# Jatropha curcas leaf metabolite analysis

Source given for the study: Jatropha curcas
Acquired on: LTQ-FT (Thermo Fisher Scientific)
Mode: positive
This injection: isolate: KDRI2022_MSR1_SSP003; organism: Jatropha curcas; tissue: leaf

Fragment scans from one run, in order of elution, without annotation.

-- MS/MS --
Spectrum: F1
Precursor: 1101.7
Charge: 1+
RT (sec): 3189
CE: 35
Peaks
339.2;5% 485.3;16% 486.3;7% 504.2;5% 514.3;3% 598.3;3%
607.5;6% 637.4;3% 647.3;25% 665.4;100% 745.2;4% 834.3;4%
891.4;5% 892.4;8% 970.4;3% 988.4;3% 1043.5;18% 1083.6;30%

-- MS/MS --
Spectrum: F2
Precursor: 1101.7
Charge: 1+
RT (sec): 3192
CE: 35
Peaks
339.3;6% 391.2;4% 485.3;15% 486.3;8% 504.2;4% 607.4;11%
647.4;30% 665.4;100% 745.4;4% 891.4;5% 892.4;7% 970.5;5%
988.5;4% 1043.4;19% 1083.5;25%

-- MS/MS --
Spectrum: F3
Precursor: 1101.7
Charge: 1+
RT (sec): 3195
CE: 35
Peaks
339.2;4% 485.3;12% 486.3;11% 504.3;4% 514.3;4% 598.3;3%
607.3;10% 647.3;24% 665.3;100% 891.4;4% 892.4;6% 970.4;4%
988.6;4% 1043.5;17% 1083.6;26%

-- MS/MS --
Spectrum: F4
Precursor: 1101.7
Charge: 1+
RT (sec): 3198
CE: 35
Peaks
339.3;6% 391.3;3% 485.3;15% 486.2;10% 514.3;5% 598.5;4%
607.3;10% 632.5;3% 647.3;29% 664.8;7% 665.4;100% 745.4;5%
891.4;9% 892.4;7% 970.6;7% 1043.4;19% 1073.4;3% 1083.7;37%

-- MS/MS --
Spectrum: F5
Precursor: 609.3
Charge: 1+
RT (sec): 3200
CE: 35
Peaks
195.1;15% 236.2;6% 365.2;11% 368.2;11% 395.2;3% 396.4;9%
397.2;86% 434.3;3% 436.2;14% 448.3;100% 577.3;20%

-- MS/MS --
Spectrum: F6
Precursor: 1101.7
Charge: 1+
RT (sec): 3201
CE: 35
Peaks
339.2;5% 485.3;12% 486.3;9% 504.3;4% 607.3;8% 647.4;30%
665.3;100% 745.3;4% 859.5;3% 891.5;5% 892.5;6% 970.2;4%
1043.5;17% 1083.6;22%

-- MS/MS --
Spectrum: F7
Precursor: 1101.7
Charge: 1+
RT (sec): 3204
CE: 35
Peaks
339.3;8% 485.3;17% 486.3;7% 504.1;3% 514.4;4% 536.4;3%
607.4;8% 632.3;5% 637.4;4% 647.4;23% 665.3;100% 891.3;6%
892.4;6% 970.5;4% 988.6;4% 1043.4;25% 1083.6;29%

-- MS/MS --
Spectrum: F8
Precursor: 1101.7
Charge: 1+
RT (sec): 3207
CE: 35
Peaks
339.2;6% 372.3;4% 485.2;18% 486.2;7% 504.3;4% 536.4;3%
598.3;3% 607.2;13% 632.3;3% 647.3;34% 665.3;100% 745.3;5%
859.4;3% 891.5;9% 970.5;6% 988.4;5% 1043.5;27% 1083.5;28%

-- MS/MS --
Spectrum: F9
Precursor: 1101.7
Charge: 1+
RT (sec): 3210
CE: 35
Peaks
339.3;5% 485.3;17% 486.3;9% 504.3;5% 598.3;3% 607.3;11%
632.3;3% 647.4;26% 665.4;100% 745.3;3% 891.4;6% 892.3;5%
970.4;5% 988.2;3% 1043.4;19% 1083.6;35%

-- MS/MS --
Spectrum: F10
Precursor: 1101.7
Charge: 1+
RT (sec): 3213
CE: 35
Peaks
339.2;7% 372.3;3% 391.2;3% 485.3;17% 486.3;6% 504.1;5%
514.2;4% 598.4;4% 607.3;12% 632.2;4% 647.4;25% 665.4;100%
891.3;6% 892.5;8% 988.4;4% 1043.4;22% 1083.7;31%

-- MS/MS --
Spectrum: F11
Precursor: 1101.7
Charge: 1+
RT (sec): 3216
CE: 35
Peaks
339.2;6% 391.3;4% 485.4;20% 486.2;6% 504.3;5% 607.3;8%
632.3;3% 647.3;25% 665.3;100% 745.5;3% 891.8;4% 892.5;5%
970.6;4% 1043.5;18% 1073.5;3% 1083.6;28%

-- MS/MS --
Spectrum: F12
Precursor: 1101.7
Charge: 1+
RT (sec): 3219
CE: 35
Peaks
339.2;5% 485.3;18% 486.3;6% 504.3;5% 607.4;10% 632.2;4%
647.3;24% 665.3;100% 891.3;4% 892.3;6% 970.6;5% 988.4;5%
1043.4;16% 1083.6;29%

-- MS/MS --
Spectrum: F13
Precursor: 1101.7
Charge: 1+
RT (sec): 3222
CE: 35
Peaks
339.2;9% 391.2;4% 485.4;16% 486.3;8% 504.3;7% 514.4;4%
607.2;11% 632.4;4% 647.4;29% 665.3;100% 891.5;4% 892.5;8%
970.5;8% 988.6;4% 1043.4;23% 1083.6;33%

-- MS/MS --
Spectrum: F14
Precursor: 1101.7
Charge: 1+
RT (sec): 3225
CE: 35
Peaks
339.2;7% 372.4;3% 485.2;17% 486.3;9% 607.4;9% 632.4;4%
647.3;26% 665.3;100% 745.3;3% 891.4;5% 892.4;4% 970.5;5%
988.5;4% 1043.4;14% 1083.7;26%

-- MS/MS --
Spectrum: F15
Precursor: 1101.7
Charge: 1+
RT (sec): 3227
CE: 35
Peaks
339.2;6% 357.3;3% 485.3;13% 486.4;8% 598.6;4% 607.2;11%
632.2;4% 647.4;27% 665.4;100% 834.5;3% 891.5;5% 892.5;6%
970.5;6% 1043.5;16% 1073.6;3% 1083.6;29%

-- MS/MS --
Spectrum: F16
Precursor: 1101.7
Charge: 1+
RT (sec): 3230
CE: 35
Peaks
339.3;5% 485.4;13% 486.2;7% 514.3;6% 536.1;4% 607.2;7%
632.4;4% 647.3;24% 665.3;100% 891.4;6% 970.3;3% 1043.5;21%
1083.6;26%

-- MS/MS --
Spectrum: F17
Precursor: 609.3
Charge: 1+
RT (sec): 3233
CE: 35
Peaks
195.1;11% 236.1;6% 365.2;11% 368.2;9% 395.2;4% 396.4;12%
397.2;77% 436.2;13% 448.2;100% 577.4;18%

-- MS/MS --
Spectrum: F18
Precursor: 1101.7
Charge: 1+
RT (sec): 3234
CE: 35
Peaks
339.2;5% 357.4;3% 372.3;4% 485.3;14% 486.3;8% 504.3;3%
514.2;4% 598.3;4% 607.3;12% 632.2;3% 647.3;31% 665.3;100%
891.3;4% 892.4;4% 970.5;4% 1043.5;21% 1083.6;25%

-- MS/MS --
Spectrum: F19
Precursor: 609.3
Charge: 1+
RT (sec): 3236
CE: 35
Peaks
195.1;13% 236.1;6% 365.2;12% 368.2;10% 395.3;4% 396.5;12%
397.3;73% 436.2;13% 448.2;100% 577.3;21% 592.2;4%

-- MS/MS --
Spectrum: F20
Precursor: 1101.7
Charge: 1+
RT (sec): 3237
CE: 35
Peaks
339.2;4% 485.3;19% 486.2;7% 504.2;5% 607.4;9% 632.5;4%
647.4;27% 665.3;100% 745.5;6% 891.6;6% 892.5;7% 970.5;5%
988.6;4% 1043.5;18% 1073.5;4% 1083.7;29%

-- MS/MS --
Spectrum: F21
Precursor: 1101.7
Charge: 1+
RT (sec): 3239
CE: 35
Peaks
357.2;3% 485.2;17% 486.0;9% 504.3;3% 607.4;9% 632.4;4%
647.3;29% 665.4;100% 745.2;4% 833.3;3% 891.3;4% 892.3;6%
970.5;5% 1015.6;4% 1043.7;15% 1083.5;29%

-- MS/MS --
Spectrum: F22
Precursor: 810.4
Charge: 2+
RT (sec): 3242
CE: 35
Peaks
666.1;15% 680.0;52% 722.6;14% 727.7;5% 736.5;100% 788.1;20%
792.8;4% 793.4;5% 994.4;4% 1065.5;8% 1164.5;18% 1165.7;7%
1221.5;8% 1222.6;3%

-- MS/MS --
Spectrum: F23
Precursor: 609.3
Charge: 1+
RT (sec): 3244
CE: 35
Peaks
195.1;11% 236.1;6% 365.3;10% 368.3;9% 395.3;4% 396.3;9%
397.3;73% 436.2;12% 448.2;100% 577.4;18% 592.3;3%

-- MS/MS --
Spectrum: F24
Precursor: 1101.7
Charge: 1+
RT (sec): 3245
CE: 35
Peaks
339.3;6% 485.3;16% 486.3;7% 504.3;4% 514.4;3% 607.3;10%
632.6;3% 647.3;31% 665.3;100% 833.5;3% 891.4;6% 892.4;5%
970.6;8% 988.5;3% 1043.4;22% 1083.6;29%

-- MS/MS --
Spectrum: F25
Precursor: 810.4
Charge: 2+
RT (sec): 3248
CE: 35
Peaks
666.0;15% 680.0;60% 722.6;16% 728.1;4% 736.0;4% 736.6;100%
788.1;20% 792.8;5% 793.6;7% 994.4;5% 1065.5;9% 1066.6;3%
1164.5;20% 1165.6;8% 1221.6;8% 1222.6;5%

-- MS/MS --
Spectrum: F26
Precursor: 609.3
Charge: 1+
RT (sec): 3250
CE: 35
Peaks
195.2;12% 236.2;6% 365.3;10% 368.2;9% 395.2;4% 396.3;8%
397.2;77% 436.2;14% 448.2;100% 577.3;20% 592.4;3%

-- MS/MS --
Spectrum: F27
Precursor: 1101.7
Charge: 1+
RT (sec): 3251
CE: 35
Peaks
339.3;6% 485.3;15% 486.2;9% 504.3;7% 536.3;4% 607.3;9%
647.3;31% 665.3;100% 891.7;6% 892.5;6% 970.5;5% 1043.4;16%
1083.6;26%

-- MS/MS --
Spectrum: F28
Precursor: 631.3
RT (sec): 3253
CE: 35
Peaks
365.3;5% 387.2;8% 567.3;7% 599.2;100%

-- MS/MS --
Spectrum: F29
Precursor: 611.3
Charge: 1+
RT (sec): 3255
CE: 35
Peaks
195.2;8% 196.2;10% 236.2;5% 365.3;7% 367.2;9% 369.2;6%
370.2;9% 397.4;32% 398.3;55% 399.3;54% 436.1;5% 437.2;13%
438.3;14% 448.2;14% 449.3;68% 450.2;100% 578.8;12% 579.4;21%

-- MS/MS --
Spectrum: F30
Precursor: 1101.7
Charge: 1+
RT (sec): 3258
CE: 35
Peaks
339.2;5% 485.3;19% 486.3;8% 504.3;4% 514.4;3% 536.3;4%
598.4;3% 607.4;9% 647.3;35% 664.8;4% 665.4;100% 745.4;3%
891.5;7% 892.5;7% 970.5;5% 1043.4;21% 1083.6;33%

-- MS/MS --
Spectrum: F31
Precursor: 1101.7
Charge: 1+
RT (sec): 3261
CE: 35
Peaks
339.2;8% 485.3;12% 486.3;6% 504.3;3% 607.3;10% 632.1;4%
647.4;25% 665.2;100% 891.2;4% 892.2;8% 970.3;5% 988.5;5%
1043.4;14% 1083.6;21%

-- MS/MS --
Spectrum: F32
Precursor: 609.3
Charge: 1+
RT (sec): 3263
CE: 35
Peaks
195.1;12% 236.1;6% 365.2;10% 368.2;10% 395.3;4% 396.5;12%
397.3;73% 436.2;12% 448.2;100% 577.3;20% 592.3;3%

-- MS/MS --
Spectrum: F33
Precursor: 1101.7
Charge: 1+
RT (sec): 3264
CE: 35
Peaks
339.2;4% 485.3;19% 486.2;9% 504.3;4% 607.4;11% 632.3;3%
647.4;21% 665.3;100% 745.4;4% 891.4;10% 892.4;5% 970.4;5%
988.6;5% 1043.5;12% 1083.6;25%

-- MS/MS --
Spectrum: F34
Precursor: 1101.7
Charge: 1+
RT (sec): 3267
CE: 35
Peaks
339.2;5% 391.3;4% 485.3;16% 486.2;9% 504.4;4% 536.4;5%
598.2;3% 607.3;9% 647.3;30% 665.2;100% 891.4;7% 892.3;8%
970.4;5% 1043.5;19% 1083.6;28%

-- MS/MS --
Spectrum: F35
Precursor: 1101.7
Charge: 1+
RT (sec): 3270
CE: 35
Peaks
339.2;7% 391.2;4% 485.3;14% 486.2;9% 504.2;4% 598.4;4%
607.3;12% 632.2;4% 647.2;24% 665.3;100% 891.4;5% 892.4;7%
970.5;6% 1043.4;15% 1083.7;23%

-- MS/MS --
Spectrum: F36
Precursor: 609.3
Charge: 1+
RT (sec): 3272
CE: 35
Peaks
195.1;12% 236.3;5% 365.3;10% 368.2;8% 396.4;9% 397.2;70%
436.2;13% 448.2;100% 577.3;20%

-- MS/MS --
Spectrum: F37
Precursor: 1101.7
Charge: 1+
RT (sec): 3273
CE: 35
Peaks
339.3;9% 485.3;17% 486.2;8% 504.3;4% 514.3;4% 598.4;6%
607.4;6% 647.3;25% 665.3;100% 745.5;3% 891.4;5% 892.3;5%
970.4;5% 988.4;4% 1043.4;22% 1083.7;24%

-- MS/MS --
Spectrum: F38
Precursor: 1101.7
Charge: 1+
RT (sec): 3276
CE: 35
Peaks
339.3;6% 485.4;14% 486.4;8% 504.3;6% 514.3;5% 607.4;10%
632.3;4% 647.4;34% 665.3;100% 834.3;3% 891.5;5% 892.5;6%
970.4;4% 1043.5;22% 1083.6;27%

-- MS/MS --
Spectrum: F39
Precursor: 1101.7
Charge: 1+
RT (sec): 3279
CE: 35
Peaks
339.2;5% 391.1;4% 485.2;15% 486.3;9% 504.3;4% 514.3;4%
598.5;3% 607.4;13% 632.3;4% 647.4;26% 665.3;100% 745.4;4%
859.6;3% 891.6;4% 892.4;4% 988.6;4% 1043.5;17% 1083.7;22%

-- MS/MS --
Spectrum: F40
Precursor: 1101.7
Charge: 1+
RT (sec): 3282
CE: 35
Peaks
339.2;6% 391.3;4% 485.3;11% 486.3;8% 598.3;7% 607.3;11%
647.4;25% 665.3;100% 745.3;4% 891.4;7% 892.4;9% 970.5;6%
988.4;3% 1043.4;19% 1083.6;29%

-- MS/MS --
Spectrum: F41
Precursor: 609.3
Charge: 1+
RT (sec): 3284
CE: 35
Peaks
195.1;12% 236.1;6% 365.3;11% 368.2;9% 396.4;7% 397.3;77%
436.3;14% 448.2;100% 577.3;20%

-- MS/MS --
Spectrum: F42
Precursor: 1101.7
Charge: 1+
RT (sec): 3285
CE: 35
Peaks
339.1;7% 485.3;13% 486.3;6% 504.3;4% 607.4;9% 632.4;4%
647.3;25% 665.3;100% 745.3;4% 891.3;6% 892.4;6% 970.6;4%
988.4;5% 1043.4;15% 1083.7;20%

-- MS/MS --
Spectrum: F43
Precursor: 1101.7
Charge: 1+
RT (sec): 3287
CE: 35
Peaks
339.2;5% 485.3;17% 486.3;6% 504.3;5% 514.3;3% 607.3;8%
632.3;3% 647.4;24% 665.3;100% 891.4;7% 892.4;6% 970.5;3%
1043.4;17% 1073.5;4% 1083.6;31%

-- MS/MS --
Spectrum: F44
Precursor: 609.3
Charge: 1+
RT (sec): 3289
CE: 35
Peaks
195.1;12% 236.2;6% 365.2;12% 368.3;8% 397.2;85% 434.2;3%
436.2;13% 448.2;100% 577.3;19%

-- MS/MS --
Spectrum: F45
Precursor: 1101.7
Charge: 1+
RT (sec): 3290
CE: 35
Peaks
339.3;4% 391.4;3% 485.3;19% 486.3;7% 504.2;3% 514.3;4%
536.4;3% 607.3;9% 647.3;28% 665.3;100% 891.4;8% 892.4;5%
970.5;6% 1043.4;19% 1083.5;25%

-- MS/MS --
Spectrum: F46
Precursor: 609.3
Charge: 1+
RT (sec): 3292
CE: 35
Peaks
195.1;12% 236.1;6% 365.2;10% 368.2;9% 395.3;3% 396.3;7%
397.3;75% 436.2;12% 448.2;100% 577.3;19%

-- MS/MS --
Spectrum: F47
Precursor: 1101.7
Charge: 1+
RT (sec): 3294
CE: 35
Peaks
339.3;6% 391.2;4% 485.3;19% 486.2;9% 607.3;11% 632.3;4%
647.3;23% 665.3;100% 745.4;6% 834.5;4% 891.4;6% 892.4;7%
970.6;5% 1043.5;19% 1073.6;3% 1083.5;29%

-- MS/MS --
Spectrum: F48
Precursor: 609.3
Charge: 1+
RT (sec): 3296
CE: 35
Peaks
195.0;13% 236.2;7% 365.3;10% 368.3;8% 395.2;4% 396.3;8%
397.3;75% 436.2;13% 448.2;100% 577.3;19%

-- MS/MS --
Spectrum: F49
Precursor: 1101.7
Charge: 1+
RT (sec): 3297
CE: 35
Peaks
339.2;7% 391.2;4% 485.3;16% 486.3;7% 536.3;3% 598.3;3%
607.3;11% 632.3;4% 647.3;24% 665.3;100% 834.6;4% 891.3;9%
892.4;5% 970.5;5% 988.5;5% 1043.4;20% 1083.6;23%

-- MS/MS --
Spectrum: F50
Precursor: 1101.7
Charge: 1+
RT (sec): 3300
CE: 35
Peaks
339.3;4% 391.3;3% 485.3;13% 486.2;6% 504.4;4% 514.4;4%
607.2;9% 647.3;24% 665.4;100% 891.4;5% 892.5;4% 970.5;7%
1043.5;17% 1083.6;24%

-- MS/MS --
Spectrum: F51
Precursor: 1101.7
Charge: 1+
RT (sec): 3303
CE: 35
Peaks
339.2;5% 485.3;11% 486.3;6% 504.2;4% 607.3;11% 647.3;25%
665.3;100% 891.4;5% 892.3;6% 970.5;5% 1043.4;18% 1083.6;24%

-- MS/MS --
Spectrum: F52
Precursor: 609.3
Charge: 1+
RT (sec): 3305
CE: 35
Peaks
195.2;12% 236.2;6% 365.1;12% 368.2;8% 395.2;3% 396.4;8%
397.3;71% 436.2;13% 448.2;100% 577.3;18%

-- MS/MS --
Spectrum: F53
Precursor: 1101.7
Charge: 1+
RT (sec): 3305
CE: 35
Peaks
339.3;6% 372.3;4% 485.4;14% 486.2;7% 504.5;5% 536.4;5%
598.5;4% 607.3;9% 632.5;4% 647.3;35% 665.4;100% 745.3;6%
859.3;4% 891.5;8% 892.5;4% 970.6;5% 1043.4;24% 1083.7;41%

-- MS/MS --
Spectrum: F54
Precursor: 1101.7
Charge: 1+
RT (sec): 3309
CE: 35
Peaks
339.2;5% 485.3;17% 486.2;7% 504.3;5% 514.3;3% 536.2;4%
607.3;13% 632.4;4% 647.4;26% 665.4;100% 745.3;4% 834.3;4%
891.4;4% 892.2;6% 970.4;4% 988.4;4% 1043.4;22% 1083.7;25%

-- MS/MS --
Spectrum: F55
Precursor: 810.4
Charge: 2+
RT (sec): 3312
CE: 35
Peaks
666.0;15% 680.0;56% 722.6;16% 727.7;7% 736.5;100% 787.9;14%
788.5;5% 793.2;9% 994.4;5% 1065.5;9% 1066.6;4% 1164.5;21%
1165.6;8% 1221.5;9%

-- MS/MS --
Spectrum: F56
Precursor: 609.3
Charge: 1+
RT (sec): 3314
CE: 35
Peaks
195.1;13% 236.2;7% 365.2;12% 368.2;9% 397.2;79% 436.2;13%
448.2;100% 577.2;18%

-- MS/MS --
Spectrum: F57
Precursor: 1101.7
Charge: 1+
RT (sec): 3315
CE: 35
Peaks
339.2;5% 391.3;4% 485.3;10% 486.3;10% 504.3;4% 514.5;3%
607.3;11% 647.3;33% 665.3;100% 745.2;3% 834.4;3% 873.5;4%
891.3;5% 892.4;5% 988.5;7% 1043.6;22% 1083.7;36%

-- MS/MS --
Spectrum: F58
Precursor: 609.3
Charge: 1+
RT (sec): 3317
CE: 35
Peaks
195.2;12% 236.2;6% 365.2;11% 368.3;8% 395.2;3% 396.3;7%
397.3;73% 436.3;13% 448.2;100% 577.3;20% 592.3;3%

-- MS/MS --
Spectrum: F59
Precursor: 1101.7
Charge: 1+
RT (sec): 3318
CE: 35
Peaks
339.2;6% 485.3;15% 486.3;6% 504.2;4% 514.2;4% 536.3;4%
607.3;10% 632.4;4% 647.3;33% 665.3;100% 833.6;4% 892.4;6%
970.6;5% 1043.4;23% 1073.5;4% 1083.6;31%

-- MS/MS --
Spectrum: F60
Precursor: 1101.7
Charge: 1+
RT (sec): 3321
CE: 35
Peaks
339.2;5% 357.2;3% 391.3;3% 485.3;19% 486.2;7% 504.3;4%
607.3;10% 632.3;3% 647.3;26% 665.4;100% 745.3;3% 891.3;4%
892.3;7% 970.5;6% 988.4;4% 1043.4;15% 1083.6;28%

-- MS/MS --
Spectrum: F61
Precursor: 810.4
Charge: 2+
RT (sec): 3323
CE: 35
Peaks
308.3;4% 666.1;14% 680.0;54% 722.5;13% 736.6;100% 788.2;17%
793.5;5% 994.4;5% 1065.4;8% 1164.5;17% 1165.6;8% 1221.6;9%
1222.6;4%

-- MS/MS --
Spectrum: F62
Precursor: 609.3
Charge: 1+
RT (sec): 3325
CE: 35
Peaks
195.1;12% 236.2;6% 365.3;11% 368.2;9% 396.4;7% 397.3;75%
436.3;14% 448.2;100% 577.2;18% 591.3;3%

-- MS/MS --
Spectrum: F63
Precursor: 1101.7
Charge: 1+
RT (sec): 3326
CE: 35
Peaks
339.1;4% 391.2;5% 485.3;17% 486.3;9% 504.2;4% 607.4;10%
647.3;34% 665.3;100% 745.4;5% 891.4;8% 892.4;8% 970.6;7%
1043.4;19% 1073.6;4% 1083.6;24%

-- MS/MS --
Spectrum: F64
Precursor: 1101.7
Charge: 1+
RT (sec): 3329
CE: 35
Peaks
339.2;5% 372.3;3% 391.3;6% 485.3;17% 486.3;8% 504.4;3%
514.2;4% 607.3;12% 632.2;5% 647.3;32% 665.4;100% 891.6;5%
892.5;7% 970.5;4% 988.6;3% 1043.4;17% 1073.4;5% 1083.6;27%

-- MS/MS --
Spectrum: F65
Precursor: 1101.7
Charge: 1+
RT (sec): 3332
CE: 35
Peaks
339.1;4% 391.3;3% 485.3;17% 486.2;8% 504.3;8% 514.1;5%
536.1;3% 607.4;7% 647.3;29% 665.4;100% 834.3;4% 891.2;4%
892.5;7% 1043.4;25% 1083.6;22%

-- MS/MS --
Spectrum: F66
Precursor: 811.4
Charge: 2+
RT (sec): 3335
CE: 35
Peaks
665.9;8% 666.6;9% 680.1;50% 681.0;8% 722.7;14% 727.7;4%
736.7;100% 737.5;18% 788.2;17% 793.3;5% 794.1;5% 802.0;5%
1065.5;7% 1066.5;5% 1164.5;14% 1165.5;11% 1221.5;6% 1222.6;5%

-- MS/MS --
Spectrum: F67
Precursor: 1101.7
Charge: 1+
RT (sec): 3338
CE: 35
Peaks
339.2;6% 391.3;3% 485.3;21% 486.2;6% 504.2;6% 514.3;5%
607.3;11% 632.3;5% 647.4;35% 665.2;100% 873.4;3% 891.5;9%
892.5;8% 970.5;6% 988.4;5% 1043.4;27% 1073.5;4% 1083.6;32%

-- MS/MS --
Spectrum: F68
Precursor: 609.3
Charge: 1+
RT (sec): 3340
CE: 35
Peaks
195.1;12% 236.1;6% 365.3;10% 368.3;9% 395.3;4% 396.6;10%
397.3;75% 436.2;14% 448.2;100% 577.3;19%

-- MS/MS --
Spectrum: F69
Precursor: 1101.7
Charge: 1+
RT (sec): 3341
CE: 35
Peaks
339.2;6% 485.3;16% 486.3;7% 504.1;5% 607.3;8% 632.3;3%
647.3;24% 665.4;100% 891.5;7% 892.4;4% 988.5;4% 1043.4;11%
1073.5;3% 1083.6;24%

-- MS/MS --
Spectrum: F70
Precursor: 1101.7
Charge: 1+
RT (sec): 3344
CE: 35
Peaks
339.2;6% 391.4;4% 485.3;13% 486.3;4% 504.2;4% 607.4;11%
632.4;3% 647.2;31% 665.4;100% 745.2;4% 891.3;6% 892.3;7%
970.5;4% 988.5;5% 1043.4;13% 1083.6;27%

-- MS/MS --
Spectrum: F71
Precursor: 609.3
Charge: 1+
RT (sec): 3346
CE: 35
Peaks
195.1;14% 236.2;5% 365.2;12% 368.2;9% 396.4;6% 397.3;75%
436.1;12% 448.2;100% 577.3;20% 592.3;3%

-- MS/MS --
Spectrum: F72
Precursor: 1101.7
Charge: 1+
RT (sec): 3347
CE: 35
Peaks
339.3;6% 391.3;6% 485.3;18% 486.2;5% 504.3;4% 514.3;4%
536.3;3% 607.4;11% 637.4;3% 647.3;33% 665.4;100% 859.4;3%
891.3;4% 892.4;7% 970.5;6% 988.5;6% 1043.5;27% 1083.6;33%

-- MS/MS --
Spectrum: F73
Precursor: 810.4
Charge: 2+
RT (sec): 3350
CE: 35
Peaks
666.0;15% 679.8;40% 680.4;14% 722.6;15% 727.7;6% 736.5;100%
788.1;18% 793.2;9% 994.4;4% 1065.5;9% 1164.6;20% 1165.6;7%
1221.6;8% 1222.6;3%

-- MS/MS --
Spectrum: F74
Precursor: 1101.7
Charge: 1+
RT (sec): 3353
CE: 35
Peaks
339.3;5% 485.3;14% 486.4;10% 504.2;5% 514.3;6% 536.3;3%
598.3;3% 607.4;9% 647.4;30% 665.4;100% 891.4;6% 892.4;7%
970.4;3% 988.6;4% 1043.5;17% 1083.7;31%
